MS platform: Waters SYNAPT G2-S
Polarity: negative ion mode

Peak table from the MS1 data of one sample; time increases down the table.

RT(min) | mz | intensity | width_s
10.44 | 774.791 | 3.2e2 | 48
10.44 | 842.699 | 2.7e2 | 80
10.44 | 202.858 | 2.5e2 | 56
10.52 | 652.794 | 6.4e2 | 69
10.52 | 141.924 | 5.8e2 | 149
10.52 | 622.845 | 3.8e2 | 53
10.52 | 614.823 | 2.4e2 | 45
10.52 | 128.035 | 2.4e2 | 116
10.52 | 724.872 | 2.2e2 | 97
10.58 | 364.861 | 4.0e2 | 52
10.58 | 696.771 | 3.6e2 | 141
10.58 | 317.953 | 3.5e2 | 36
10.58 | 732.815 | 3.3e2 | 45
10.58 | 334.922 | 3.2e2 | 64
10.58 | 401.915 | 2.8e2 | 36
10.58 | 196.026 | 2.4e2 | 35
10.63 | 183.011 | 3.6e2 | 45
10.63 | 790.764 | 3.6e2 | 32
10.63 | 710.743 | 3.4e2 | 40
10.63 | 578.868 | 3.2e2 | 36
10.63 | 628.781 | 2.8e2 | 28
10.63 | 212.003 | 2.4e2 | 56
10.63 | 176.896 | 1.7e2 | 23
10.63 | 328.904 | 1.4e2 | 28
10.71 | 409.310 | 1.6e3 | 13
10.71 | 128.929 | 1.1e3 | 230
10.71 | 333.925 | 2.9e2 | 96
10.71 | 365.140 | 2.8e2 | 81
10.71 | 448.821 | 2.4e2 | 64
10.71 | 805.737 | 1.9e2 | 33
10.71 | 408.851 | 1.7e2 | 53
10.71 | 142.996 | 1.6e2 | 36
10.71 | 168.989 | 1.5e2 | 41
10.77 | 167.033 | 2.2e2 | 60
10.77 | 782.783 | 1.7e2 | 36
10.77 | 644.770 | 1.7e2 | 23
10.85 | 746.787 | 4.9e2 | 61
10.85 | 236.962 | 4.5e2 | 64
10.85 | 721.782 | 2.6e2 | 69
10.85 | 841.796 | 2.4e2 | 25
